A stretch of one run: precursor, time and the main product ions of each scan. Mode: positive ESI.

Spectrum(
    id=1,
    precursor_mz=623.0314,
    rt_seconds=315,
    peaks=[(125.961, 5), (269.921, 6), (287.934, 6), (289.928, 9), (290.913, 5), (311.935, 5), (331.943, 13), (351.949, 11), (373.956, 6), (393.962, 28), (395.959, 5), (413.970, 18), (415.966, 16), (455.980, 22), (457.977, 8), (475.989, 29), (477.984, 42), (478.984, 5), (540.003, 100), (541.005, 11), (558.014, 36), (623.031, 76)]
)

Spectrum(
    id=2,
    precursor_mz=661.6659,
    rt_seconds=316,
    peaks=[(70.025, 5), (120.050, 11), (147.048, 11), (227.088, 8), (244.111, 65), (245.097, 15), (269.093, 16), (278.134, 12), (297.157, 6), (341.169, 100), (342.170, 24), (367.223, 8), (377.215, 5), (380.164, 12), (380.668, 9), (395.218, 9), (397.167, 5), (485.237, 11), (533.754, 10), (573.308, 6), (624.310, 5), (658.358, 5)]
)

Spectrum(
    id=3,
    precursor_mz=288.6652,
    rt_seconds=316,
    peaks=[(70.026, 15), (83.026, 2), (86.060, 10), (110.039, 100), (111.042, 6), (116.039, 30), (117.043, 3), (138.038, 10), (178.110, 47), (179.112, 9), (181.085, 2), (183.124, 2), (188.100, 2), (189.076, 2), (206.109, 7), (207.110, 5), (223.135, 54), (224.142, 7), (234.105, 3), (251.133, 25), (252.140, 3), (286.296, 5)]
)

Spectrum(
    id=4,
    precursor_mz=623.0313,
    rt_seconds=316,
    peaks=[(269.921, 5), (287.933, 5), (289.930, 9), (290.913, 6), (291.924, 6), (329.946, 6), (331.941, 15), (351.949, 10), (373.956, 6), (391.966, 5), (393.963, 24), (395.957, 5), (413.970, 18), (415.966, 14), (455.982, 20), (457.979, 6), (475.988, 24), (477.985, 40), (540.004, 100), (541.005, 11), (558.015, 31), (623.032, 71)]
)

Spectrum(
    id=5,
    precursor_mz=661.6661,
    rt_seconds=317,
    peaks=[(70.024, 6), (120.049, 24), (130.020, 5), (147.051, 6), (195.091, 11), (217.112, 7), (244.111, 66), (245.102, 13), (269.088, 9), (278.135, 13), (296.145, 10), (301.127, 6), (341.171, 100), (342.175, 29), (380.159, 9), (380.668, 6), (395.225, 10), (397.156, 12), (485.233, 8), (485.734, 6), (488.248, 5), (527.272, 5)]
)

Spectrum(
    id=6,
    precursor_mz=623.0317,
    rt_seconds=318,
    peaks=[(269.922, 6), (274.915, 5), (287.933, 6), (289.928, 11), (290.913, 6), (291.924, 5), (329.946, 6), (331.942, 17), (351.950, 9), (353.944, 6), (373.955, 6), (393.962, 31), (413.971, 15), (415.964, 15), (455.982, 22), (457.977, 6), (475.988, 25), (477.984, 41), (540.003, 100), (541.003, 9), (558.014, 32), (623.031, 81)]
)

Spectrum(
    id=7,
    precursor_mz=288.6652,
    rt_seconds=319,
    peaks=[(70.026, 20), (71.029, 3), (83.024, 5), (84.044, 2), (86.061, 5), (95.026, 5), (110.039, 100), (111.042, 4), (116.039, 31), (138.037, 5), (155.067, 3), (166.033, 3), (178.110, 50), (179.112, 6), (206.107, 5), (214.108, 3), (223.137, 46), (224.139, 8), (234.106, 3), (251.132, 19), (252.139, 3), (286.299, 4)]
)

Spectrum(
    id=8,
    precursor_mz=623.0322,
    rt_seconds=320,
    peaks=[(125.961, 5), (269.920, 4), (287.933, 5), (289.929, 7), (290.913, 4), (291.924, 4), (311.935, 4), (329.948, 5), (331.943, 15), (351.949, 11), (373.954, 5), (393.962, 24), (413.968, 14), (415.964, 14), (455.981, 20), (457.979, 7), (475.988, 24), (477.984, 39), (540.003, 100), (541.005, 10), (558.014, 32), (623.031, 79)]
)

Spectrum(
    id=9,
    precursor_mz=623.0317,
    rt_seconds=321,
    peaks=[(269.921, 4), (274.916, 4), (287.933, 4), (289.928, 6), (290.913, 5), (291.924, 6), (311.934, 5), (331.943, 12), (351.947, 10), (353.946, 5), (393.963, 25), (395.958, 5), (413.970, 14), (415.966, 16), (455.982, 20), (457.977, 7), (475.990, 26), (477.985, 39), (540.003, 100), (541.003, 10), (558.014, 32), (623.031, 74)]
)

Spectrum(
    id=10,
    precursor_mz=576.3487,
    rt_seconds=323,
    peaks=[(70.027, 12), (86.060, 11), (110.039, 51), (116.039, 22), (178.110, 34), (179.113, 7), (183.126, 94), (206.110, 8), (211.123, 77), (212.126, 13), (217.099, 9), (223.135, 100), (224.140, 14), (229.134, 10), (251.133, 87), (252.134, 13), (266.107, 7), (303.176, 23), (326.195, 32), (327.198, 7), (363.169, 8), (576.348, 14)]
)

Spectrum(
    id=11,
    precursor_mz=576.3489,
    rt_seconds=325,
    peaks=[(70.025, 6), (110.039, 44), (116.038, 29), (138.039, 11), (178.110, 25), (183.126, 82), (184.129, 11), (211.124, 81), (212.125, 9), (215.118, 6), (223.135, 100), (224.138, 15), (229.136, 12), (234.105, 7), (251.133, 83), (252.137, 12), (303.176, 12), (326.197, 27), (327.197, 7), (461.285, 7), (462.285, 6), (576.340, 6)]
)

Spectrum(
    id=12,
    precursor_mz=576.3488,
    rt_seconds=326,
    peaks=[(110.038, 46), (116.040, 16), (138.037, 8), (178.110, 27), (179.112, 5), (183.126, 85), (184.131, 8), (206.107, 11), (207.105, 5), (211.123, 80), (212.127, 15), (223.136, 100), (224.137, 18), (229.137, 12), (234.106, 6), (251.133, 87), (252.138, 13), (303.176, 16), (326.195, 18), (327.201, 6), (461.281, 14), (576.341, 9)]
)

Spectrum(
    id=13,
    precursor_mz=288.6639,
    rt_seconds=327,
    peaks=[(70.026, 14), (84.044, 2), (86.059, 10), (93.009, 5), (95.024, 2), (98.023, 2), (110.039, 100), (111.040, 3), (116.040, 30), (138.038, 4), (161.080, 2), (166.037, 3), (174.995, 2), (178.110, 39), (179.114, 4), (181.087, 4), (206.108, 7), (223.137, 61), (224.139, 7), (251.132, 28), (252.135, 3)]
)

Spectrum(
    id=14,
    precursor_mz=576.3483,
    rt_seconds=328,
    peaks=[(86.060, 6), (110.039, 40), (111.044, 4), (116.040, 13), (138.037, 7), (166.037, 5), (178.110, 30), (183.125, 70), (184.129, 8), (206.108, 8), (211.124, 74), (212.128, 12), (217.099, 5), (223.136, 100), (224.136, 11), (229.134, 14), (251.133, 51), (252.140, 9), (326.195, 30), (327.200, 6), (461.279, 11), (576.347, 10)]
)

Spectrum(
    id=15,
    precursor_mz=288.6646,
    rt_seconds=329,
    peaks=[(70.026, 16), (86.060, 7), (87.065, 2), (95.028, 2), (110.039, 100), (111.043, 5), (116.039, 31), (138.038, 8), (166.033, 4), (178.109, 45), (179.115, 4), (181.084, 3), (183.125, 6), (186.108, 3), (206.106, 6), (221.137, 3), (223.136, 58), (224.140, 11), (233.122, 3), (234.104, 4), (251.135, 24), (252.136, 5)]
)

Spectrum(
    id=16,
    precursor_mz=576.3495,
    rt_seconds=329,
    peaks=[(70.026, 7), (110.039, 46), (116.039, 25), (138.038, 8), (178.111, 25), (183.127, 92), (184.131, 12), (206.108, 13), (211.124, 73), (212.125, 10), (217.095, 5), (223.136, 100), (224.139, 16), (229.137, 16), (251.132, 82), (252.137, 20), (326.196, 24), (327.198, 11), (461.281, 9), (462.290, 6), (573.306, 4), (576.351, 9)]
)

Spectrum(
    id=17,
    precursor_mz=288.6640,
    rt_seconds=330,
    peaks=[(70.026, 22), (86.059, 9), (107.026, 3), (110.039, 100), (111.041, 10), (116.039, 39), (117.043, 4), (138.038, 11), (155.064, 3), (166.040, 3), (174.996, 3), (178.110, 45), (179.112, 10), (181.082, 6), (206.111, 4), (207.112, 3), (223.137, 58), (224.139, 5), (233.123, 3), (251.133, 33), (252.133, 4), (274.196, 3)]
)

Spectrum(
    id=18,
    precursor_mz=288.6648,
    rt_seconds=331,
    peaks=[(70.026, 7), (83.024, 2), (86.059, 10), (93.009, 4), (95.052, 2), (110.038, 100), (111.042, 10), (116.038, 23), (138.036, 2), (145.077, 2), (178.111, 39), (179.112, 2), (193.110, 2), (206.111, 7), (223.136, 47), (224.140, 9), (251.132, 21), (252.136, 3), (286.299, 2)]
)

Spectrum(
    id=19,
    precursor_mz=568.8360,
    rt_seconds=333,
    peaks=[(84.045, 6), (155.061, 6), (195.067, 9), (213.068, 16), (214.947, 6), (226.097, 18), (229.134, 6), (230.094, 100), (231.081, 15), (312.143, 6), (339.191, 14), (340.192, 7), (440.250, 6), (453.279, 6), (468.241, 31), (469.245, 6), (567.289, 7)]
)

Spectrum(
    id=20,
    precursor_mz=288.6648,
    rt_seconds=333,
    peaks=[(70.026, 16), (83.024, 5), (86.059, 5), (95.024, 4), (110.039, 100), (111.041, 4), (116.039, 32), (120.020, 3), (120.049, 4), (138.039, 8), (155.066, 3), (178.110, 46), (179.114, 7), (181.085, 3), (183.126, 3), (206.108, 8), (223.136, 52), (224.139, 10), (233.121, 4), (234.104, 4), (251.132, 29), (252.139, 3)]
)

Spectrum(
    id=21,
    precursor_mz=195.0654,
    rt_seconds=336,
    peaks=[(69.004, 2), (70.025, 2), (81.008, 1), (83.023, 7), (97.007, 2), (98.025, 3), (109.007, 5), (110.039, 23), (111.022, 2), (111.042, 1), (123.012, 21), (138.038, 100), (139.041, 4), (154.046, 5), (195.065, 28)]
)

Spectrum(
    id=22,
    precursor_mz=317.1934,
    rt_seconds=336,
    peaks=[(70.025, 10), (120.050, 12), (125.043, 5), (272.119, 11), (315.167, 6), (317.192, 100)]
)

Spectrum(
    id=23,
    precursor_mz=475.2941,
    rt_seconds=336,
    peaks=[(104.960, 3), (120.051, 3), (147.095, 3), (172.954, 4), (174.994, 2), (176.040, 3), (183.135, 2), (229.136, 5), (251.029, 100), (252.033, 16), (307.096, 65), (308.097, 17), (309.107, 3), (317.191, 5), (318.196, 4), (363.160, 48), (364.164, 13), (419.220, 4), (473.341, 7)]
)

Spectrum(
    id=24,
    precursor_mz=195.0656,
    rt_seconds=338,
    peaks=[(69.006, 1), (70.026, 3), (72.042, 1), (81.006, 1), (83.023, 6), (93.009, 1), (97.003, 1), (98.026, 1), (109.007, 5), (110.039, 24), (111.023, 2), (111.042, 2), (123.012, 17), (124.082, 3), (138.037, 100), (139.041, 4), (154.048, 5), (169.107, 2), (195.065, 26)]
)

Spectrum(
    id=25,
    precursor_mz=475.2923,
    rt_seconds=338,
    peaks=[(110.040, 3), (143.091, 2), (147.089, 6), (171.051, 3), (174.988, 5), (229.135, 2), (251.029, 100), (251.131, 2), (252.032, 16), (269.042, 2), (307.097, 79), (308.100, 12), (317.192, 10), (325.104, 3), (363.162, 59), (364.165, 18), (365.167, 3), (419.222, 3)]
)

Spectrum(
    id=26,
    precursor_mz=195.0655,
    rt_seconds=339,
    peaks=[(69.005, 2), (70.025, 3), (83.023, 7), (98.025, 3), (108.027, 1), (109.007, 6), (110.039, 30), (123.012, 20), (138.038, 100), (139.039, 4), (154.046, 4), (195.065, 24)]
)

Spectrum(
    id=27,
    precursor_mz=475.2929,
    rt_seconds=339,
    peaks=[(147.089, 4), (174.992, 1), (251.029, 100), (252.032, 15), (253.037, 2), (269.043, 3), (307.096, 86), (308.099, 14), (309.103, 2), (317.199, 1), (325.110, 2), (363.162, 53), (364.164, 15), (365.169, 3), (419.223, 2)]
)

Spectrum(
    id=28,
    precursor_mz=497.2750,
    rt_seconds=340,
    peaks=[(183.124, 3), (317.191, 4), (385.146, 5), (441.209, 41), (442.215, 17), (443.216, 3), (497.273, 100)]
)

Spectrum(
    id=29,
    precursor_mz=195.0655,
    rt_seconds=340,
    peaks=[(69.005, 3), (70.026, 2), (83.023, 9), (97.004, 2), (98.025, 2), (108.021, 1), (109.007, 5), (110.008, 1), (110.038, 22), (111.021, 2), (123.012, 18), (124.081, 2), (138.038, 100), (139.039, 5), (140.046, 1), (154.047, 2), (169.108, 1), (195.065, 32)]
)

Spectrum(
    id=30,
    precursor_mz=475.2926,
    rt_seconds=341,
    peaks=[(104.958, 2), (120.049, 1), (128.924, 2), (147.089, 3), (172.958, 1), (174.990, 1), (229.135, 2), (250.846, 1), (251.030, 100), (252.032, 14), (253.037, 3), (269.039, 1), (307.096, 77), (308.099, 19), (309.098, 1), (317.194, 3), (363.162, 47), (364.166, 15), (365.168, 1), (419.226, 2)]
)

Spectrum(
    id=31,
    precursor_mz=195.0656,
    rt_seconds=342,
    peaks=[(69.005, 2), (81.005, 1), (83.023, 6), (98.026, 4), (109.007, 6), (110.039, 28), (111.022, 2), (111.044, 1), (123.012, 18), (132.928, 1), (136.023, 1), (138.037, 100), (139.041, 3), (154.048, 2), (195.065, 30)]
)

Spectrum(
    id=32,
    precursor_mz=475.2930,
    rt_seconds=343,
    peaks=[(104.958, 2), (105.036, 1), (110.036, 2), (147.090, 2), (171.054, 2), (172.957, 2), (211.088, 1), (226.135, 2), (229.132, 2), (251.029, 100), (252.033, 14), (307.096, 71), (308.099, 15), (317.193, 2), (363.161, 39), (364.165, 14), (365.168, 2), (419.226, 3), (473.347, 2)]
)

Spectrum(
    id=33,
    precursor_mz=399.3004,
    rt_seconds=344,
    peaks=[(110.039, 4), (117.927, 3), (317.192, 10), (340.349, 3), (397.172, 3), (399.299, 100)]
)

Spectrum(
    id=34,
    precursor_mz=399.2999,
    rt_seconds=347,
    peaks=[(70.026, 4), (209.059, 4), (298.142, 4), (317.190, 6), (331.211, 16), (333.212, 4), (399.299, 100)]
)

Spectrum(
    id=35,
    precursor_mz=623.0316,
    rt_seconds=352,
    peaks=[(287.932, 5), (289.928, 8), (290.913, 6), (311.935, 5), (329.947, 5), (331.942, 14), (333.938, 5), (351.951, 8), (353.946, 5), (393.963, 21), (395.957, 5), (413.969, 16), (415.965, 15), (455.984, 23), (457.980, 7), (475.988, 24), (477.985, 42), (478.981, 5), (540.004, 100), (541.006, 10), (558.015, 34), (623.031, 83)]
)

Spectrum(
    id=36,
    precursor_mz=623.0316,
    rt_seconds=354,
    peaks=[(269.923, 6), (287.934, 5), (289.929, 6), (290.915, 5), (291.923, 5), (329.949, 5), (331.942, 12), (333.938, 5), (351.950, 10), (353.947, 5), (373.955, 5), (393.963, 24), (413.971, 17), (415.967, 16), (455.982, 20), (457.977, 7), (475.989, 26), (477.985, 37), (540.004, 100), (541.006, 12), (558.015, 36), (623.032, 90)]
)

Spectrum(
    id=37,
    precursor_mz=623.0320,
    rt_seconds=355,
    peaks=[(125.961, 4), (287.934, 5), (289.929, 7), (290.913, 5), (311.934, 4), (331.942, 14), (349.952, 4), (351.950, 8), (353.944, 5), (373.952, 6), (393.962, 24), (413.969, 13), (415.964, 13), (455.982, 18), (457.978, 7), (475.990, 20), (477.984, 36), (478.980, 4), (540.003, 100), (541.005, 11), (558.015, 34), (623.032, 85)]
)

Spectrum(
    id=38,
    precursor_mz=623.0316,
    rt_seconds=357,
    peaks=[(287.932, 4), (289.930, 8), (291.924, 5), (329.952, 4), (331.942, 14), (351.949, 10), (353.942, 6), (393.963, 22), (395.958, 5), (413.968, 15), (415.966, 17), (416.960, 4), (455.983, 21), (457.977, 7), (475.988, 22), (477.984, 39), (478.990, 5), (540.003, 100), (541.007, 9), (558.015, 32), (559.016, 4), (623.031, 82)]
)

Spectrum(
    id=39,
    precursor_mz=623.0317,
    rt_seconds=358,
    peaks=[(125.961, 5), (269.922, 4), (287.936, 5), (289.928, 8), (290.913, 5), (329.948, 5), (331.940, 13), (351.948, 9), (352.936, 4), (393.961, 23), (395.961, 5), (413.968, 16), (415.966, 13), (455.982, 18), (457.979, 6), (475.989, 26), (477.984, 45), (478.983, 5), (540.003, 100), (541.005, 9), (558.015, 36), (623.032, 79)]
)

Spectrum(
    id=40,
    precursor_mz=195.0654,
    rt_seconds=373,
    peaks=[(70.025, 2), (82.014, 2), (83.024, 6), (95.026, 2), (97.004, 3), (98.027, 1), (108.022, 2), (109.007, 3), (110.039, 30), (111.040, 2), (123.012, 11), (124.015, 2), (138.037, 100), (139.039, 3), (151.070, 2), (153.038, 2), (154.048, 3), (195.066, 22)]
)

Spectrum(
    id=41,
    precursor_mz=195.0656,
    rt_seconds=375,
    peaks=[(69.006, 1), (70.026, 2), (72.041, 2), (83.023, 12), (97.002, 1), (98.026, 5), (109.006, 5), (110.039, 27), (111.023, 4), (111.047, 1), (123.013, 23), (124.015, 2), (138.038, 100), (139.042, 3), (154.045, 2), (169.107, 2), (195.066, 24)]
)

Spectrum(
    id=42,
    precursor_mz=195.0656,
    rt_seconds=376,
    peaks=[(69.004, 1), (70.026, 5), (83.024, 5), (98.027, 2), (109.006, 2), (110.038, 28), (111.024, 2), (123.011, 14), (124.015, 2), (138.038, 100), (139.043, 5), (151.071, 3), (154.046, 3), (195.064, 20)]
)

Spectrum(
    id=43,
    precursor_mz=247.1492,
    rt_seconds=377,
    peaks=[(107.028, 7), (120.051, 11), (124.056, 100), (125.061, 9), (148.059, 38), (165.089, 5), (172.087, 5)]
)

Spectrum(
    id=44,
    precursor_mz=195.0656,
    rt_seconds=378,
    peaks=[(69.005, 2), (70.026, 3), (81.007, 5), (83.024, 9), (98.028, 2), (109.006, 6), (110.039, 29), (123.012, 22), (138.037, 100), (139.040, 5), (151.070, 2), (154.049, 2), (195.064, 24)]
)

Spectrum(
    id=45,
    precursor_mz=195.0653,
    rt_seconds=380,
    peaks=[(69.005, 4), (70.026, 2), (83.024, 9), (98.026, 2), (109.007, 7), (110.039, 22), (111.024, 2), (123.012, 14), (124.016, 2), (138.037, 100), (139.042, 6), (154.045, 3), (195.067, 27)]
)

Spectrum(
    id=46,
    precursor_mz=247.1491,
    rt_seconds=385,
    peaks=[(65.993, 4), (107.028, 10), (120.051, 12), (124.057, 100), (125.061, 6), (148.058, 11)]
)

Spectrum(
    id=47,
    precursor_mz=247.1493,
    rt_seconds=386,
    peaks=[(98.023, 4), (107.028, 14), (120.051, 7), (124.056, 100), (125.060, 9), (148.059, 17), (154.049, 13), (165.089, 9)]
)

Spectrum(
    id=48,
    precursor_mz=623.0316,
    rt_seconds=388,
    peaks=[(269.921, 5), (287.931, 5), (289.930, 7), (290.914, 5), (291.922, 4), (329.946, 4), (331.941, 14), (351.949, 8), (353.945, 8), (373.956, 5), (393.962, 24), (395.961, 4), (413.969, 17), (415.966, 15), (455.980, 19), (457.979, 5), (475.991, 21), (477.984, 38), (540.003, 100), (541.004, 11), (558.016, 31), (623.032, 72)]
)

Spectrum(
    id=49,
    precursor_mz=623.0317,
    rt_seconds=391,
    peaks=[(247.916, 4), (269.920, 6), (289.929, 9), (309.937, 6), (311.934, 5), (331.941, 12), (333.939, 6), (351.950, 11), (353.943, 5), (373.954, 6), (391.966, 4), (393.962, 26), (413.968, 16), (415.965, 16), (455.981, 22), (457.980, 8), (475.989, 25), (477.985, 36), (540.003, 100), (541.004, 7), (558.015, 32), (623.031, 75)]
)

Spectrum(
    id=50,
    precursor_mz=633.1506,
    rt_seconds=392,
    peaks=[(172.954, 3), (176.043, 4), (200.936, 3), (214.945, 14), (223.045, 4), (227.023, 4), (228.963, 4), (357.055, 8), (359.009, 3), (631.463, 6), (633.151, 100)]
)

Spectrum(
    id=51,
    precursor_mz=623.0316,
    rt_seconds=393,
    peaks=[(125.961, 5), (287.933, 5), (289.930, 6), (291.926, 5), (329.945, 6), (331.942, 17), (333.937, 5), (351.953, 8), (352.933, 5), (353.945, 5), (373.951, 5), (393.964, 22), (413.970, 17), (415.965, 17), (455.982, 23), (457.978, 7), (475.988, 26), (477.985, 40), (540.003, 100), (541.010, 7), (558.014, 32), (623.031, 83)]
)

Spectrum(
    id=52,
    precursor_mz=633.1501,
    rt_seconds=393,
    peaks=[(64.937, 4), (214.947, 7), (240.943, 4), (284.997, 7), (287.001, 5), (301.043, 5), (329.231, 42), (330.233, 9), (357.058, 7), (362.021, 5), (631.292, 4), (631.489, 4), (633.150, 100)]
)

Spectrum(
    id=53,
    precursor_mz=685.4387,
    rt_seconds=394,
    peaks=[(123.011, 1), (172.952, 1), (195.071, 1), (200.930, 2), (230.094, 2), (243.114, 2), (329.234, 2), (339.134, 1), (519.260, 2), (615.433, 1), (685.438, 100)]
)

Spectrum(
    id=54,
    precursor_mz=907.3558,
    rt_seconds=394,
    peaks=[(515.192, 1), (907.355, 100)]
)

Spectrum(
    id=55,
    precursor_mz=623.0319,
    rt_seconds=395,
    peaks=[(269.923, 5), (289.929, 6), (309.937, 5), (329.949, 6), (331.942, 16), (351.950, 7), (352.936, 5), (353.945, 6), (393.961, 24), (395.961, 5), (413.970, 14), (415.965, 18), (455.981, 21), (457.977, 8), (475.990, 27), (477.984, 39), (478.974, 5), (540.003, 100), (541.007, 9), (558.013, 33), (620.412, 5), (623.031, 87)]
)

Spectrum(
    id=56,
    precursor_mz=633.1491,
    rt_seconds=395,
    peaks=[(214.946, 6), (225.023, 6), (283.036, 5), (284.993, 5), (329.231, 100), (330.234, 16), (356.063, 7), (357.051, 10), (360.020, 4), (630.465, 5), (631.475, 9), (633.151, 59)]
)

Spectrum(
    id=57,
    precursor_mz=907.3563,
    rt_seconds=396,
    peaks=[(515.194, 1), (907.356, 100)]
)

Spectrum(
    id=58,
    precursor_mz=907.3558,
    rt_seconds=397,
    peaks=[(515.190, 1), (907.356, 100)]
)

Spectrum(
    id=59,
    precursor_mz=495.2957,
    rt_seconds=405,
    peaks=[(90.942, 4), (104.960, 8), (123.012, 3), (176.042, 5), (184.865, 7), (329.234, 3), (350.005, 3), (413.256, 6), (415.276, 10), (416.279, 4), (441.209, 3), (493.234, 3), (493.327, 3), (495.295, 100)]
)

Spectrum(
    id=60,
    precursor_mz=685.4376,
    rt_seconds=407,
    peaks=[(104.958, 1), (172.959, 1), (214.947, 1), (228.965, 1), (230.092, 1), (243.115, 2), (346.139, 1), (356.206, 1), (519.258, 1), (520.269, 1), (544.453, 1), (615.586, 1), (683.435, 1), (685.436, 100)]
)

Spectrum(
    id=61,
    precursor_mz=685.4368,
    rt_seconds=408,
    peaks=[(104.958, 1), (126.025, 1), (128.925, 1), (172.955, 1), (214.947, 1), (228.963, 1), (254.968, 1), (519.256, 2), (520.257, 1), (682.327, 1), (683.443, 1), (685.438, 100)]
)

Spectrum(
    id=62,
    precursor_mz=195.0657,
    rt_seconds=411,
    peaks=[(83.024, 8), (98.027, 2), (109.007, 3), (110.039, 19), (123.012, 17), (138.037, 100), (139.042, 3), (154.048, 2), (195.064, 21)]
)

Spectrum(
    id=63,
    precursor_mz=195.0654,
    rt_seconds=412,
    peaks=[(70.027, 3), (83.022, 5), (98.026, 2), (109.009, 4), (110.039, 21), (123.013, 14), (138.037, 100), (139.043, 5), (154.047, 4), (195.064, 25)]
)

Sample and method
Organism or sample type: Paenibacillus
Instrument: impact HD
Run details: medium: BHI; material: bacterial culture extract; time: 48 h
Title: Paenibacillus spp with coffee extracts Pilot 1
